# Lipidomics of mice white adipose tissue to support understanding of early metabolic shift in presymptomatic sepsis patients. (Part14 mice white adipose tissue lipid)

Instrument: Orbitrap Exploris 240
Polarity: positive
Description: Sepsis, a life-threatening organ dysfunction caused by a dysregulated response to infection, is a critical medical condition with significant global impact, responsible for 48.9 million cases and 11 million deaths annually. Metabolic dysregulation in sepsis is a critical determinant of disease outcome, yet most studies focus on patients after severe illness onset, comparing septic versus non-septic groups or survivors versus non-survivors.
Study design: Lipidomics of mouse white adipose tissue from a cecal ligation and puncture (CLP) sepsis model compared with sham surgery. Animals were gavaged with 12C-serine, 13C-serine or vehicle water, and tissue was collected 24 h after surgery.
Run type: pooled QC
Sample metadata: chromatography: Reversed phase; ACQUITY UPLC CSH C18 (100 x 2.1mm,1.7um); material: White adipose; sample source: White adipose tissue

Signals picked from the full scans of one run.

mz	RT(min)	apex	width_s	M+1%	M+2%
568.070	6.59	5.9e5	6	-	-
703.150	6.60	3.8e6	7	-	-
704.147	6.60	2.9e6	7	-	-
762.179	6.60	8.6e5	19	-	-
524.098	6.60	7.8e5	7	-	-
227.449	6.60	6.4e5	7	-	-
703.278	6.61	2.4e6	7	-	-
832.584	6.61	1.8e6	12	-	-
613.166	6.61	1.4e6	6	-	-
705.293	6.61	8.2e5	3	-	-
659.492	6.62	9.2e5	6	-	-
594.473	6.64	1.1e6	8	42	-
917.149	6.64	6.8e5	6	-	-
659.994	6.65	5.7e5	6	-	-
759.592	6.66	4.9e6	5	55	12
570.548	6.66	2.6e6	5	29	9
688.527	6.66	1.7e6	14	-	-
742.563	6.66	1.6e6	5	35	-
765.565	6.66	9.4e5	14	-	-
636.520	6.66	8.0e5	6	38	-
778.532	6.66	7.8e5	7	39	-
776.559	6.68	1.7e6	7	61	17
794.570	6.68	1.1e6	12	69	19
736.585	6.68	9.2e5	6	47	-
746.512	6.69	5.0e6	6	53	16
369.352	6.69	4.1e6	9	30	-
764.560	6.69	1.8e6	13	-	-
972.165	6.69	1.2e6	7	79	77
882.282	6.69	6.8e5	12	44	-
631.193	6.69	5.8e5	33	-	-
690.544	6.71	8.0e6	6	44	11
706.538	6.71	1.2e6	6	42	-
689.531	6.71	7.9e5	13	-	-
1063.215	6.71	6.6e5	12	-	-
924.271	6.71	5.8e5	25	-	-
766.574	6.72	4.3e6	7	50	11
986.216	6.72	2.7e6	8	95	82
1014.248	6.72	6.4e5	5	81	-
892.301	6.73	1.3e6	9	72	68
722.512	6.73	7.1e5	8	-	-
371.264	6.73	6.6e5	7	64	-
1001.269	6.74	5.3e6	7	85	52
1000.268	6.74	5.2e6	8	-	-
904.591	6.74	8.2e5	5	58	-
1056.333	6.74	7.1e5	6	99	85
628.195	6.75	2.8e6	175	-	-
714.506	6.75	6.8e5	9	37	-
494.457	6.76	7.2e5	7	37	-
878.576	6.76	6.7e5	6	47	-
1064.214	6.76	6.2e5	10	65	-
716.558	6.77	1.7e6	25	-	-
750.565	6.77	1.2e6	8	43	-
725.557	6.78	2.5e6	7	41	10
928.592	6.79	1.0e6	8	56	-
877.160	6.79	6.1e5	7	89	-
520.225	6.80	3.7e6	6	47	25
892.257	6.80	2.4e6	7	86	79
801.162	6.80	2.3e6	7	78	64
629.195	6.80	1.6e6	87	-	-
841.153	6.80	1.0e6	5	80	56
580.192	6.80	9.6e5	7	53	35
717.562	6.80	7.3e5	25	-	-
640.232	6.81	8.2e6	6	59	43
893.191	6.81	1.5e6	7	85	91
878.244	6.81	1.4e6	5	76	64
594.473	6.81	1.2e6	9	43	-
857.129	6.81	8.3e5	7	81	72
875.181	6.81	5.6e5	8	71	-
864.230	6.82	4.2e6	7	81	70
741.527	6.84	1.3e6	10	31	-
622.504	6.84	5.8e5	7	44	-
714.543	6.85	3.1e6	26	43	-
638.536	6.85	1.0e6	7	41	-
694.598	6.85	7.2e5	6	45	-
630.193	6.86	1.2e6	85	-	-
828.552	6.86	1.2e6	8	58	22
740.522	6.87	2.1e6	8	-	-
933.127	6.88	1.5e6	11	70	74
917.149	6.88	9.3e5	13	-	-
919.149	6.88	8.6e5	12	55	48
968.260	6.89	5.9e6	13	86	76
910.218	6.89	5.6e6	16	89	-
954.244	6.89	2.5e6	13	90	78
770.570	6.89	9.8e5	11	47	-
918.146	6.91	8.5e5	12	-	-
812.323	6.92	2.3e6	7	79	60
1192.169	6.93	6.3e5	7	105	-
706.539	6.94	8.1e6	9	44	11
1164.137	6.94	2.4e6	7	115	-
951.179	6.94	6.3e5	13	78	73
1194.167	6.95	8.4e5	6	55	30
1220.200	6.95	7.7e5	7	-	-
864.272	6.95	6.5e5	6	79	60
1221.201	6.97	9.8e5	7	91	60
760.201	6.99	5.6e6	7	74	57
788.233	7.00	1.1e6	7	-	-
789.233	7.00	9.3e5	7	68	32
1000.268	7.02	3.0e6	8	92	91
875.181	7.02	9.3e5	7	80	76
833.589	7.03	4.1e6	14	30	-
